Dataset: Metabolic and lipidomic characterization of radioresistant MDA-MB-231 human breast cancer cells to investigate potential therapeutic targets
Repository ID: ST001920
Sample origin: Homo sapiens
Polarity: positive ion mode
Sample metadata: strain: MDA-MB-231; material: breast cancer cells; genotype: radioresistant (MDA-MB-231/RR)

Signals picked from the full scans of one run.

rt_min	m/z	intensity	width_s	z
1.04	821.7	1.8e4	5	-
1.04	794.5	1.8e4	5	-
1.04	641.9	1.7e4	4	-
1.04	825.1	3.0e4	7	-
1.04	532.2	3.0e4	4	1
1.04	759.3	2.9e4	12	-
1.04	563.2	2.7e4	11	-
1.04	685.2	2.5e4	3	-
1.04	806.5	2.0e4	2	-
1.04	480.6	1.9e4	5	-
1.04	844.2	1.7e4	5	-
1.04	827.6	1.6e4	2	-
1.04	1039.2	1.6e4	12	-
1.04	609.6	3.4e4	10	-
1.04	578.7	3.3e4	9	-
1.04	718.5	2.8e4	2	-
1.04	1009.9	2.6e4	1	-
1.04	1014.1	2.6e4	5	-
1.04	832.0	2.5e4	1	-
1.04	796.2	2.4e4	1	-
1.04	627.6	2.1e4	2	-
1.04	1020.2	2.0e4	1	-
1.04	642.8	1.7e4	4	-
1.04	851.5	1.6e4	1	-
1.04	747.8	1.6e4	2	-
1.05	816.9	3.3e4	12	-
1.05	789.7	2.9e4	5	-
1.05	815.6	2.6e4	7	-
1.05	822.8	2.4e4	5	-
1.05	575.9	2.0e4	8	-
1.05	834.5	2.0e4	6	-
1.05	615.8	2.0e4	3	-
1.05	484.8	1.8e4	3	-
1.05	642.0	1.7e4	2	-
1.05	627.0	3.2e4	2	-
1.05	782.6	3.1e4	4	-
1.05	609.6	3.1e4	5	-
1.05	815.0	2.8e4	5	-
1.05	790.4	2.6e4	6	-
1.05	832.6	2.6e4	3	-
1.05	627.6	2.5e4	7	1
1.05	580.7	2.1e4	8	-
1.05	826.1	2.0e4	7	-
1.05	688.1	2.0e4	7	-
1.05	685.7	1.9e4	3	-
1.05	749.5	1.8e4	2	-
1.05	733.5	3.2e4	5	-
1.05	821.1	3.1e4	10	-
1.05	823.2	2.9e4	3	1
1.05	670.3	2.1e4	2	1
1.05	606.3	2.1e4	4	-
1.05	706.4	2.0e4	4	1
1.05	591.2	1.9e4	3	-
1.05	1069.9	1.8e4	1	-
1.05	728.4	1.7e4	1	-
1.05	523.0	1.7e4	2	-
1.05	784.7	3.1e4	13	-
1.05	593.8	2.9e4	5	-
1.05	799.3	2.8e4	8	-
1.05	835.0	2.2e4	11	-
1.05	1168.3	2.1e4	3	-
1.05	598.8	2.0e4	5	-
1.05	782.2	1.8e4	3	-
1.05	587.1	1.8e4	4	-
1.05	632.7	1.7e4	5	-
1.05	1071.6	1.7e4	4	-
1.05	1031.2	1.6e4	2	-
1.05	895.9	3.4e4	4	1
1.05	607.9	2.8e4	3	-
1.05	579.5	2.7e4	6	-
1.05	896.2	2.6e4	5	1
1.05	532.2	2.4e4	6	-
1.05	796.5	2.4e4	5	-
1.05	835.1	2.4e4	4	1
1.05	811.4	2.1e4	8	-
1.05	784.2	2.0e4	2	-
1.05	772.7	1.9e4	3	-
1.05	812.6	1.8e4	8	-
1.05	750.6	1.7e4	2	-
1.05	748.5	1.7e4	6	-
1.05	831.4	1.7e4	1	-
1.05	1035.1	1.6e4	10	-
1.05	643.5	1.6e4	1	-
1.06	1037.0	2.4e4	7	1
1.06	687.0	2.3e4	2	-
1.06	615.4	1.8e4	2	-
1.06	598.1	1.6e4	2	-
1.06	586.1	3.2e4	6	-
1.06	834.0	2.4e4	5	-
1.06	777.4	2.3e4	2	1
1.06	686.5	2.2e4	1	-
1.06	1168.5	1.8e4	3	-
1.06	910.4	1.8e4	2	-
1.06	944.1	1.8e4	3	-
1.06	747.5	1.8e4	3	-
1.06	897.7	1.6e4	2	-
1.06	808.8	2.9e4	2	1
1.06	613.0	2.8e4	8	-
1.06	733.7	2.7e4	6	-
1.06	1014.0	2.7e4	8	-
1.06	587.1	2.0e4	7	-
1.06	985.5	1.9e4	7	-
1.06	822.0	1.8e4	2	-
1.06	591.8	1.7e4	3	-
1.06	507.7	2.9e4	1	-
1.06	846.7	2.6e4	1	-
1.06	815.6	2.6e4	8	-
1.06	836.7	2.5e4	3	-
1.06	832.3	2.0e4	1	-
1.06	793.4	2.0e4	5	1
1.06	1042.3	1.9e4	3	-
1.06	522.5	1.8e4	3	-
1.06	1031.8	1.6e4	1	1
1.07	703.9	2.5e4	11	-
1.07	606.7	2.4e4	6	-
1.07	1033.3	2.2e4	1	-
1.07	485.1	2.1e4	1	-
1.07	813.6	2.1e4	4	-
1.07	823.6	2.0e4	7	-
1.07	831.0	1.8e4	8	-
1.07	596.9	1.7e4	2	-
1.07	583.2	1.7e4	9	-
1.07	581.0	1.6e4	6	-
1.07	808.5	3.1e4	2	-
1.07	623.1	2.7e4	9	-
1.07	1035.9	2.5e4	8	-
1.07	600.7	2.1e4	7	-
1.07	615.9	1.9e4	2	-
1.07	1037.5	1.9e4	8	-
1.07	623.5	1.7e4	3	-
1.07	633.1	1.7e4	4	-
1.07	1028.4	1.6e4	3	-
1.07	564.8	1.6e4	2	-
1.07	734.6	3.0e4	5	-
1.07	624.0	2.5e4	6	-
1.07	792.5	2.3e4	4	-
1.07	622.6	2.1e4	2	-
1.07	508.6	2.1e4	4	-
1.07	986.3	2.4e4	2	-
1.07	720.7	2.4e4	1	-
1.07	836.3	1.9e4	3	-
1.07	1039.6	1.8e4	2	-
1.07	746.6	3.0e4	3	-
1.07	590.8	2.8e4	3	-
1.07	796.0	2.6e4	2	-
1.07	775.1	2.5e4	12	-
1.07	797.7	2.2e4	4	-
1.07	795.8	2.1e4	8	-
1.07	706.5	2.1e4	6	-
1.07	627.3	2.1e4	1	-
1.07	827.8	1.8e4	2	-
1.07	776.9	1.8e4	12	1
1.07	641.3	1.8e4	4	-
1.07	702.7	1.7e4	2	-
1.07	655.5	1.7e4	1	-
1.07	768.7	1.7e4	1	-
1.07	702.2	1.6e4	3	-
1.08	824.5	2.5e4	1	-
1.08	814.8	2.3e4	1	-
1.08	842.9	2.2e4	4	1
1.08	621.1	2.0e4	2	-
1.08	843.5	1.8e4	4	1
1.08	1033.3	1.8e4	4	-
1.08	586.7	1.7e4	2	-
1.08	806.4	1.7e4	4	-
1.08	809.3	1.7e4	1	-
1.08	578.6	3.2e4	11	-
1.08	1036.7	2.6e4	2	-
1.08	842.1	2.5e4	1	-
1.08	687.3	2.5e4	10	-
1.08	822.9	2.4e4	5	-
1.08	596.1	2.3e4	3	-
1.08	684.1	2.2e4	2	-
1.08	766.4	2.1e4	2	1
1.08	630.8	2.0e4	5	-
1.08	897.1	2.0e4	2	-
1.08	783.8	1.9e4	2	-
1.08	598.3	1.8e4	4	-
1.08	565.1	1.7e4	4	-
1.08	628.7	1.7e4	3	-
1.08	642.3	1.6e4	8	-
1.08	732.2	2.9e4	1	-
1.08	640.8	2.6e4	5	-
1.08	775.2	2.5e4	4	1
1.08	1014.4	2.4e4	4	-
1.08	686.3	2.1e4	5	-
1.08	1056.0	2.1e4	4	-
1.08	704.6	2.0e4	1	-
1.08	580.7	1.9e4	4	-
1.08	721.3	1.8e4	3	1
1.08	792.5	1.6e4	8	-
1.08	614.7	2.4e4	3	-
1.08	776.4	2.0e4	4	-
1.08	735.7	1.8e4	3	-
1.08	615.2	3.1e4	5	-
1.08	592.4	2.9e4	3	-
1.08	834.0	2.5e4	9	-
1.08	810.5	2.4e4	6	1
1.08	782.8	2.2e4	1	-
1.08	590.9	2.1e4	5	-
1.08	1044.3	1.9e4	3	-
1.08	810.8	1.9e4	3	-
1.08	1040.5	1.9e4	3	1
1.08	643.1	1.8e4	5	-
1.08	829.2	1.7e4	5	1
1.08	627.8	1.6e4	3	-
1.08	504.6	1.6e4	2	-
1.08	986.7	1.6e4	1	-
1.09	759.3	2.8e4	16	-
1.09	703.6	2.5e4	6	-
1.09	685.1	2.2e4	4	-
1.09	607.6	2.2e4	10	-
1.09	600.7	1.8e4	6	-
1.09	716.3	1.8e4	2	-
1.09	793.6	1.8e4	3	-
1.09	624.2	1.8e4	4	-
1.09	1034.2	1.7e4	2	-
1.09	831.3	1.7e4	3	-
1.09	768.4	3.0e4	1	-
1.09	798.0	2.5e4	3	-
1.09	607.0	2.5e4	9	-
1.09	833.5	2.4e4	7	-
1.09	826.9	2.2e4	6	-
1.09	790.5	2.2e4	3	1
1.09	596.0	2.1e4	2	-
1.09	835.9	2.0e4	1	-
1.09	770.5	1.7e4	2	-
1.09	719.8	1.6e4	3	-
1.09	833.1	2.9e4	1	-
1.09	1034.8	1.7e4	4	-
1.09	783.6	2.1e4	3	-
1.10	598.8	1.8e4	5	-
1.10	608.4	2.8e4	4	-
1.10	640.5	1.6e4	3	-
1.10	564.2	1.8e4	4	-
1.10	832.0	1.6e4	1	-
1.10	827.0	1.7e4	6	-
1.11	584.2	1.8e4	4	-
1.11	622.6	1.7e4	3	-
1.11	601.1	1.6e4	2	-
1.11	578.9	2.8e4	2	1
1.11	686.0	1.8e4	3	-
1.11	758.0	2.3e4	3	-
1.11	798.8	2.1e4	3	-
1.11	746.3	1.9e4	2	-
1.11	806.0	1.8e4	3	1
1.12	782.7	1.9e4	1	-
1.12	598.8	1.8e4	6	-
1.12	605.2	1.7e4	0	-
1.12	1039.3	1.7e4	4	-
1.12	1036.5	2.0e4	4	-
1.12	791.3	1.6e4	4	-
1.12	595.2	2.9e4	1	-
1.12	818.4	2.9e4	1	-
1.12	759.8	2.4e4	4	-
1.12	591.9	2.2e4	7	-
1.12	825.2	2.1e4	5	-
1.12	704.6	1.8e4	4	-
1.12	704.3	1.9e4	4	-
1.12	707.4	1.9e4	4	1
1.12	813.4	1.6e4	11	-
1.13	508.6	1.9e4	6	-
1.13	1057.7	1.6e4	1	-
1.13	612.9	2.8e4	12	-
1.13	579.3	2.6e4	5	-
1.13	826.8	1.7e4	10	-
1.14	758.1	2.8e4	3	-
1.14	1009.0	1.8e4	5	-
1.14	830.8	1.7e4	9	-
1.14	622.8	1.6e4	2	-
1.14	718.5	1.7e4	10	-
1.14	590.9	1.7e4	6	-
1.14	1056.8	1.6e4	2	-
1.14	586.4	2.2e4	1	1
1.14	895.7	2.1e4	4	-
1.14	794.6	1.7e4	4	-
1.14	608.8	3.3e4	5	-
1.14	508.7	2.2e4	6	-
1.14	532.2	2.2e4	8	-
1.14	686.0	1.8e4	2	-
1.14	734.7	1.8e4	1	-
1.14	813.8	1.8e4	3	-
1.14	744.6	1.6e4	2	-
1.15	833.8	2.2e4	3	-
1.15	785.0	1.9e4	3	-
1.15	622.6	1.6e4	7	-
1.15	626.9	2.1e4	7	1
1.15	796.2	1.8e4	3	-
1.15	834.3	1.7e4	3	-
1.15	984.7	1.7e4	5	-
1.15	782.6	2.4e4	3	-
1.15	823.1	2.0e4	6	-
1.15	806.3	1.7e4	11	-
1.16	631.0	1.8e4	7	-
1.16	616.2	1.8e4	10	-
1.16	782.5	2.5e4	3	-
1.16	762.5	2.5e4	8	-
1.16	734.5	2.4e4	11	-
1.16	612.4	1.9e4	2	-
1.16	641.4	1.6e4	6	-
1.16	704.4	2.2e4	4	-
1.16	805.3	1.8e4	2	-
1.16	687.1	1.8e4	8	-
1.16	766.4	1.7e4	4	-
1.16	532.4	1.7e4	2	-
1.16	625.3	1.8e4	1	-
1.16	625.6	1.8e4	4	-
1.16	578.6	2.3e4	1	-
1.16	768.5	2.3e4	4	-
1.16	623.2	2.2e4	1	-
1.16	564.6	1.8e4	4	-
1.17	758.1	2.9e4	3	-
1.17	1010.4	2.6e4	1	-
1.17	684.1	2.1e4	5	-
1.17	799.7	2.0e4	2	-
1.17	778.2	1.9e4	6	-
1.17	1055.4	1.7e4	4	1
1.17	615.0	2.9e4	7	-
1.17	816.8	2.6e4	4	-
1.17	817.9	2.4e4	2	-
1.17	703.6	2.3e4	3	-
1.17	684.8	1.8e4	4	-
1.17	706.7	1.7e4	4	-
1.17	586.5	2.0e4	1	-
1.17	804.6	3.4e4	3	-
1.17	758.6	3.3e4	2	-
1.17	985.4	2.7e4	2	-
1.17	563.2	2.5e4	10	-
1.17	586.0	2.3e4	6	-
1.17	832.2	1.9e4	2	-
1.17	631.2	1.9e4	2	-
1.17	790.8	1.6e4	5	-
1.18	758.4	3.0e4	8	-
1.18	734.6	2.9e4	3	-
1.18	820.5	2.8e4	5	-
1.18	777.1	1.8e4	5	-
1.18	627.8	1.7e4	7	-
1.18	789.8	2.3e4	6	-
1.18	587.0	1.6e4	5	-
1.18	834.9	1.9e4	8	-
1.18	577.8	1.9e4	5	-
1.18	687.4	1.6e4	4	-
1.18	641.1	2.3e4	7	-
1.18	833.5	1.6e4	3	-
1.19	579.2	2.2e4	2	-
1.19	824.7	1.8e4	2	-
1.19	639.0	1.7e4	8	-
1.19	610.2	2.6e4	2	-
1.19	1014.0	2.4e4	3	-
1.19	576.0	2.0e4	6	-
1.19	622.8	2.0e4	3	-
1.19	617.2	1.7e4	8	-
1.20	810.4	2.0e4	1	-
1.20	1037.6	1.8e4	6	-
1.20	624.0	1.7e4	7	-
1.20	814.8	2.4e4	6	-
1.20	1009.0	2.2e4	4	-
1.20	576.7	2.2e4	6	-
1.20	614.2	2.1e4	6	-
1.20	782.6	2.1e4	6	-
1.20	808.5	2.1e4	7	-
1.20	720.8	2.1e4	1	-
1.20	796.1	1.9e4	15	-
1.20	833.8	1.8e4	7	-
1.20	783.5	1.8e4	5	-
1.20	735.6	1.8e4	4	-
1.20	986.2	1.8e4	6	-
1.20	825.7	1.7e4	3	-
1.20	791.0	1.6e4	5	-
1.20	785.5	2.7e4	7	-
1.20	798.5	2.0e4	2	-
1.20	814.4	2.0e4	2	-
1.20	611.2	3.2e4	6	-
1.20	626.9	2.1e4	10	-
1.20	768.4	1.9e4	5	-
1.21	775.3	2.4e4	1	-
1.21	985.1	2.0e4	2	-
1.21	730.7	1.7e4	1	-
1.21	593.1	3.3e4	10	-
1.21	784.7	2.8e4	4	-
1.21	628.6	1.7e4	5	1
1.21	593.5	2.4e4	2	-
1.21	564.2	1.9e4	9	-
1.21	817.0	2.8e4	8	-
1.21	808.3	2.2e4	6	-
1.21	616.9	1.8e4	2	-
1.21	777.7	1.6e4	2	-
1.21	820.9	2.0e4	2	-
1.21	1009.9	1.9e4	3	-
1.21	721.3	1.8e4	10	-
1.22	613.3	2.3e4	2	-
1.22	590.5	1.8e4	2	-
1.22	824.1	1.7e4	3	-
1.22	816.1	2.3e4	4	-
1.22	579.6	2.2e4	13	-
1.22	576.8	2.1e4	2	-
1.22	592.3	2.5e4	3	-
1.22	704.0	1.8e4	5	-
1.22	580.8	1.7e4	1	-
1.22	595.0	3.3e4	1	-
